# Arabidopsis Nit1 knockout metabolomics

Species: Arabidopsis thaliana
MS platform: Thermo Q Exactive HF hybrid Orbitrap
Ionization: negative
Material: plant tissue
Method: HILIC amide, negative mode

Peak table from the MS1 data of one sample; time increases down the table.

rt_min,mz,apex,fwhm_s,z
8.85,377.0858,4.2e5,5,-
8.85,507.1571,2.9e5,3,1
8.85,250.0181,2.6e5,9,-
8.86,475.1308,9.7e5,3,1
8.86,254.0154,4.6e5,5,-
8.86,579.1788,2.7e5,4,1
8.88,146.9649,2.8e6,8,-
8.88,217.9915,2.1e6,10,1
8.88,289.0180,2.5e5,9,-
8.88,322.0393,2.5e5,8,-
8.89,134.0165,2.5e6,4,-
8.89,89.0232,5.7e5,9,-
8.89,288.1204,3.2e5,3,1
8.91,317.0549,3.1e6,3,1
8.91,227.9365,2.4e5,7,-
8.91,402.0326,2.2e5,3,-
8.91,406.1208,1.4e6,2,1
8.91,177.0397,7.4e5,11,1
8.91,133.0418,4.1e5,7,-
8.91,343.1248,3.0e5,2,1
8.91,104.0341,2.6e5,30,-
8.92,134.0167,2.0e6,3,-
8.92,171.0056,9.5e5,5,1
8.94,101.0234,4.6e5,2,-
8.95,480.0935,1.2e6,3,1
8.95,346.0560,1.1e6,3,1
8.96,299.0999,1.5e6,2,1
8.96,132.9838,3.4e5,11,-
8.98,217.0826,1.1e6,3,1
8.98,101.0234,5.2e5,4,-
8.98,187.9412,2.9e5,22,-
8.99,613.1612,1.4e6,2,1
8.99,231.9315,1.0e6,22,-
8.99,635.1434,8.2e5,3,1
8.99,76.5188,5.8e5,3,-
8.99,133.0398,3.5e5,4,-
8.99,272.0891,2.8e5,3,-
8.99,76.5202,2.8e5,3,-
8.99,221.0663,2.4e5,12,-
9.00,133.0073,3.5e5,16,-
9.01,134.0165,2.3e6,4,-
9.01,267.0724,2.2e6,3,1
9.01,135.0287,1.4e6,3,-
9.01,251.0408,8.1e5,10,1
9.01,328.0587,6.5e5,5,1
9.03,249.0551,1.2e6,3,1
9.03,146.9649,8.3e5,2,-
9.03,87.0075,4.8e5,6,-
9.03,391.0546,3.0e5,6,-
9.04,217.9915,6.4e5,2,-
9.04,87.0075,3.6e5,1,-
9.05,323.0287,2.7e6,5,1
9.05,133.0418,3.4e5,4,-
9.05,203.0669,2.6e5,2,-
9.07,566.1148,9.7e5,2,1
9.07,549.1629,3.5e5,3,1
9.07,133.0204,3.4e5,4,-
9.07,145.0608,2.8e5,6,-
9.07,485.1642,4.0e6,2,1
9.07,135.0288,1.4e6,3,-
9.07,224.0674,1.3e6,3,1
9.07,507.1461,8.5e5,3,1
9.07,113.0345,7.6e5,3,-
9.07,264.0603,6.8e5,4,1
9.07,480.1476,5.2e5,3,1
9.07,112.9847,4.6e5,3,-
9.07,60.5192,2.9e5,3,-
9.07,243.0752,2.5e5,3,-
9.07,529.1283,2.4e5,3,1
9.07,342.0036,2.2e5,3,-
9.09,134.0166,1.9e6,6,-
9.09,276.0726,7.0e5,3,1
9.09,327.0560,5.2e5,5,-
9.09,87.0074,4.0e5,3,-
9.10,187.1195,2.7e5,3,-
9.11,146.9649,1.2e6,2,-
9.11,217.9915,7.6e5,3,-
9.11,146.0448,7.1e5,8,-
9.12,433.1203,2.6e5,3,-
9.13,135.0288,2.2e6,3,-
9.13,217.0075,1.4e6,3,-
9.13,239.0771,7.2e5,7,1
9.13,133.0400,3.8e5,7,-
9.13,173.0083,2.8e5,14,-
9.13,220.0264,2.4e5,2,-
9.14,91.0024,1.9e6,3,-
9.14,91.0579,1.0e6,2,-
9.14,114.0184,6.9e5,1,-
9.14,268.0862,5.3e5,3,-
9.14,250.0933,3.4e5,3,-
9.15,233.1505,9.8e5,3,1
9.15,290.0688,7.2e5,4,-
9.15,175.0240,6.9e5,9,-
9.15,131.6128,2.5e5,4,-
9.15,117.0151,2.5e5,3,-
9.15,308.9921,2.4e5,3,-
9.15,132.4474,2.4e5,4,-
9.16,168.9804,2.6e6,4,1
9.16,207.0506,2.6e6,8,1
9.16,147.0289,2.1e6,9,1
9.16,114.0185,2.0e6,3,1
9.16,91.0580,1.6e6,2,-
9.16,134.0416,1.5e6,3,-
9.16,225.0038,1.4e6,9,-
9.16,193.0348,1.2e6,7,-
9.16,87.0075,1.2e6,6,1
9.16,129.0183,7.8e5,7,-
9.16,209.0299,7.0e5,8,-
9.16,89.0231,5.8e5,18,-
9.16,314.0377,4.2e5,3,-
9.16,325.0567,4.1e5,3,-
9.16,111.0076,3.9e5,8,-
9.16,231.9553,3.5e5,3,-
9.16,453.2205,3.5e5,3,-
9.16,353.0183,3.4e5,2,-
9.16,75.0074,2.6e5,9,-
9.16,143.9747,2.3e5,4,-
9.16,128.0343,1.9e6,4,-
9.16,71.0125,9.1e5,6,-
9.16,303.0238,6.0e5,4,-
9.16,251.9891,3.5e5,3,-
9.16,230.0069,3.3e5,5,-
9.16,105.0181,3.0e5,8,-
9.16,233.0302,2.3e5,5,-
9.17,307.1149,1.0e6,3,1
9.17,88.9868,2.5e5,12,-
9.17,133.9027,2.4e5,3,-
9.17,130.1947,2.3e5,3,-
9.18,100.9324,3.5e5,25,-
9.18,275.0412,2.5e5,7,-
9.19,548.1839,2.7e6,2,1
9.19,461.1516,1.1e6,3,1
9.19,262.0570,1.1e6,3,-
9.19,513.1230,4.3e5,2,-
9.19,438.0207,3.9e5,3,-
9.20,478.1417,7.5e5,3,-
9.20,297.0828,6.1e5,3,-
9.20,189.0511,5.0e5,3,-
9.21,254.0704,1.0e6,3,-
9.21,271.0495,4.2e5,9,-
9.22,274.1047,7.2e5,2,-
9.22,152.0013,4.5e5,3,-
9.23,182.0122,3.7e6,2,1
9.23,236.0233,2.3e6,4,1
9.23,233.0778,3.8e5,2,-
9.23,315.0967,2.7e5,7,-
9.24,172.0607,9.6e5,3,1
9.25,91.0024,2.0e6,6,-
9.25,134.0166,1.3e6,2,-
9.25,358.0558,3.1e5,3,1
9.27,473.1516,2.7e5,2,-
9.29,245.0544,9.6e5,8,-
9.30,146.9649,8.0e5,6,-
9.30,217.9915,2.7e5,5,-
9.31,168.0423,2.0e6,15,1
9.31,217.0575,2.9e5,4,-
9.32,96.9684,8.3e5,5,-
9.33,91.0024,1.9e6,2,-
9.33,168.0770,3.4e5,3,-
9.33,132.9860,2.9e5,7,-
9.34,318.0767,4.8e5,2,1
9.34,89.0231,4.4e5,9,-
9.35,134.0166,1.7e6,4,1
9.35,207.0142,1.2e6,4,-
9.35,219.0619,9.6e5,2,-
9.35,191.0667,3.3e5,2,-
9.35,587.1718,3.0e5,3,1
9.35,251.0409,2.9e5,4,-
9.35,133.0075,2.8e5,10,-
9.35,308.0989,2.6e5,7,-
9.36,474.1468,2.4e6,3,1
9.36,439.0862,1.2e6,2,1
9.36,475.1307,6.5e5,3,1
9.36,537.1679,5.8e5,3,1
9.36,377.0859,5.7e5,3,1
9.36,507.1571,3.9e5,4,1
9.36,496.1791,3.8e5,3,1
9.36,570.1812,2.7e5,3,1
9.36,455.1023,2.6e5,3,-
9.36,431.1044,2.4e5,3,-
9.36,579.1783,2.3e5,3,-
9.36,88.0391,9.2e5,9,-
9.37,300.0491,3.6e5,6,-
9.39,96.9684,9.0e5,13,-
9.40,88.0391,6.2e5,1,-
9.40,135.0479,1.0e6,8,-
9.40,174.1007,3.0e5,3,-
9.41,131.0816,1.7e6,3,1
9.41,347.2163,2.9e5,2,-
9.41,584.3245,2.6e5,2,-
9.41,356.1708,2.4e5,3,-
9.42,91.0024,1.9e6,7,-
9.42,217.0074,7.3e5,15,1
9.42,236.0999,7.1e5,3,1
9.42,241.0917,2.8e5,3,-
9.42,132.9845,2.8e5,14,-
9.42,299.0958,2.2e5,3,-
9.45,133.0182,3.7e5,16,-
9.45,133.0200,2.3e5,2,-
9.46,566.1580,1.2e6,2,1
9.46,207.0142,1.0e6,10,1
9.46,549.1678,9.3e5,2,1
9.46,207.0506,4.5e5,12,1
9.46,192.0225,2.8e5,12,-
9.47,237.0614,1.5e6,12,1
9.48,133.0191,2.5e5,19,-
9.48,146.9649,3.0e6,4,-
9.48,89.0231,3.8e5,4,1
9.48,133.0072,2.4e5,12,-
9.49,145.0972,1.6e6,3,1
9.51,334.1258,4.6e5,2,-
9.52,241.0118,9.8e5,2,1
9.53,259.0225,3.3e6,3,1
9.53,131.0815,5.0e5,2,-
9.53,133.0323,2.7e5,7,-
9.53,133.0077,2.4e5,21,-
9.55,134.0165,1.4e6,12,-
9.55,101.0232,6.6e5,4,-
9.55,273.0383,6.5e5,2,1
9.55,344.0003,2.7e5,4,-
9.56,225.0038,4.1e5,12,-
9.56,89.0231,3.9e5,3,-
9.56,201.0875,3.2e5,3,-
9.57,91.0024,2.0e6,25,1
9.57,351.1411,2.7e5,2,-
9.59,566.1579,3.3e5,3,1
9.60,112.9845,6.0e5,3,-
9.62,433.1222,2.8e5,3,1
9.64,101.0232,6.5e5,4,-
9.65,258.0385,1.9e6,2,1
9.65,342.0879,1.2e6,3,1
9.65,217.9915,9.5e5,15,1
9.65,112.9844,6.5e5,8,-
9.65,89.0231,3.8e5,6,-
9.65,250.0180,2.9e5,14,1
9.65,280.0286,2.5e5,18,-
9.66,404.1048,2.3e6,2,1
9.66,387.1147,7.5e5,2,1
9.66,341.1091,2.8e5,2,1
9.66,536.1474,3.9e5,2,-
9.69,260.0889,4.4e5,2,1
9.70,243.8992,8.5e5,7,-
9.70,101.0232,7.0e5,3,-
9.70,566.1580,3.8e5,3,1
9.70,245.8947,3.7e5,7,-
9.70,419.1069,3.3e5,2,1
9.70,259.0225,9.7e5,6,1
9.70,325.0778,7.8e5,3,1
9.70,254.0154,6.1e5,20,1
9.70,175.0240,5.4e5,20,1
9.70,248.9218,2.7e5,16,-
9.71,134.0165,8.7e5,5,-
9.71,96.9684,3.7e5,4,-
9.73,289.0331,3.3e5,5,-
9.73,112.9844,6.0e5,2,-
9.74,276.9884,7.9e5,4,1
9.75,135.0287,1.2e6,2,-
9.75,174.9553,2.7e5,22,-
9.76,101.0232,6.4e5,7,-
9.76,244.8971,3.3e5,3,-
9.76,96.9684,2.9e5,3,-
9.76,302.1359,2.8e5,9,-
9.77,355.0884,1.5e6,2,1
9.77,422.0878,5.1e5,2,-
9.77,418.0843,4.8e5,2,-
9.78,100.9324,3.3e5,6,-
9.80,68.2394,2.8e6,7,-
9.80,177.9655,2.2e6,13,-
9.80,176.9685,1.9e6,12,-
9.80,68.2406,1.5e6,7,-
9.80,614.9008,1.5e6,5,-
9.80,616.8995,1.5e6,3,1
9.80,472.9251,1.3e6,3,1
9.80,102.9875,1.1e6,8,-
9.80,615.9020,1.1e6,6,-
9.80,68.7388,7.3e5,7,-
9.80,68.4896,7.2e5,7,-
9.80,730.8820,6.6e5,3,1
9.80,729.8824,6.3e5,3,2
9.80,358.9446,5.6e5,4,-
9.80,68.7399,5.4e5,7,-
9.80,261.9542,5.3e5,3,-
9.80,586.9057,5.3e5,3,-
9.80,148.9487,4.8e5,12,-
9.80,96.7346,4.6e5,5,-
9.80,72.9951,4.0e5,2,-
9.80,271.7247,3.5e5,2,-
9.80,359.9454,3.2e5,1,-
9.80,469.0689,3.0e5,2,-
9.80,68.4908,2.5e5,7,-
9.81,70.9974,2.3e6,3,-
9.81,86.9925,1.6e6,9,-
9.81,162.9794,7.9e5,8,-
9.81,360.9420,4.3e5,3,-
9.81,156.5568,3.9e5,3,-
9.81,588.9039,3.8e5,3,1
9.81,161.4535,3.8e5,3,-
9.81,587.9071,3.4e5,3,-
9.82,159.5313,4.4e5,3,-
9.82,158.4267,4.4e5,2,-
9.82,161.4558,3.8e5,3,-
9.82,71.9983,3.5e5,5,-
9.82,161.0111,3.5e5,3,-
9.82,160.0148,3.5e5,4,-
9.82,728.8821,3.3e5,4,-
9.82,88.9900,3.1e5,3,-
9.83,326.9973,3.7e5,2,-
9.83,161.0131,3.2e5,7,-
9.83,147.9729,5.3e5,10,-
9.83,158.9929,4.0e5,7,-
9.83,160.9379,3.6e5,8,-
9.83,159.9415,2.9e5,8,-
9.84,259.0225,1.1e6,3,-
9.84,401.0343,1.1e6,2,-
9.84,515.0147,1.0e6,2,-
9.84,159.5286,3.1e5,5,-
9.84,158.4290,3.0e5,3,-
9.85,158.9422,2.1e6,8,-
9.85,274.0450,2.7e5,4,-
9.85,159.0122,1.3e6,10,-
9.85,158.9654,7.9e5,5,-
9.85,273.0366,6.1e5,6,-
9.85,303.9122,4.7e5,3,3
9.85,272.9315,4.5e5,3,-
9.85,156.5583,3.2e5,2,-
9.85,145.9407,3.0e5,2,-
9.85,158.9946,2.8e5,3,-
9.85,87.9933,2.8e5,6,-
9.85,114.9648,2.6e5,9,-
9.85,189.9310,2.6e5,2,-
9.85,278.5511,2.5e5,6,-
9.87,159.0160,1.6e6,4,-
9.87,293.9438,9.1e5,8,-
9.87,405.9270,6.0e5,8,-
9.87,177.9722,3.6e5,7,-
9.87,156.5568,3.6e5,4,-
9.87,158.9590,2.8e5,3,-
9.87,72.4882,2.7e5,12,-
9.87,114.9656,2.6e5,3,-
9.87,267.5335,2.3e5,7,-
9.89,115.9883,2.9e6,2,-
9.89,131.9777,7.0e5,12,-
9.90,273.0411,7.8e5,4,-
9.90,261.9543,7.8e5,7,-
9.90,404.9307,5.8e5,8,-
9.90,72.4869,5.0e5,8,-
9.90,91.0024,1.9e6,3,-
9.91,401.0529,2.7e5,6,-
9.92,262.9302,1.0e6,14,-
9.92,264.9275,6.4e5,12,-
9.92,293.9516,2.9e5,7,-
9.93,406.9288,2.2e5,4,-
9.94,292.9475,1.7e6,12,-
9.94,403.9295,1.3e6,12,-
9.94,70.9974,1.1e6,2,-
9.94,517.9102,4.1e5,7,1
9.94,263.9311,2.8e5,8,-
9.94,263.9516,2.4e5,6,-
9.95,96.9588,2.6e5,2,-
9.95,290.0397,2.6e5,6,-
9.96,226.9657,2.3e5,20,-
9.97,70.9975,7.4e5,2,-
9.97,165.0395,3.1e5,11,-
9.98,116.9851,1.3e6,3,-
9.99,91.0024,1.9e6,3,-
10.00,279.9204,7.1e5,9,-
10.00,165.9391,5.3e5,7,-
10.00,418.0433,4.8e5,5,1
10.00,100.9324,4.8e5,10,-
10.00,164.9632,2.6e5,7,-
10.00,167.9362,2.3e5,7,-
10.01,194.9558,3.7e6,8,-
10.01,302.1360,2.2e6,2,1
10.01,324.1053,4.2e5,3,-
10.01,284.1254,2.8e5,3,-
10.02,606.0753,2.7e5,2,-
10.03,133.0131,5.6e5,10,-
10.04,91.0024,1.9e6,2,-
10.04,148.9680,5.0e5,7,-
10.04,281.9176,4.0e5,9,1
10.05,182.9294,1.0e6,6,1
10.05,254.0154,4.4e5,7,1
10.05,223.9116,3.5e5,6,-
10.05,215.8798,2.6e5,4,-
10.06,91.0024,1.9e6,3,-
10.06,323.9296,4.6e5,5,1
10.08,112.9845,4.0e5,12,-
10.08,132.0291,2.7e5,10,-
10.09,240.9020,9.8e5,4,-
10.09,214.8795,9.7e5,3,-
10.09,213.8827,8.7e5,4,-
10.09,241.8988,6.7e5,3,-
10.09,187.8603,5.7e5,3,-
10.09,216.8765,3.0e5,3,-
10.09,195.8546,2.9e5,3,-
10.09,224.9084,2.8e5,5,-
10.09,322.9169,9.4e5,1,-
10.10,305.9267,1.5e6,2,1
10.10,208.9360,1.3e6,3,-
10.12,174.9441,1.9e6,10,-
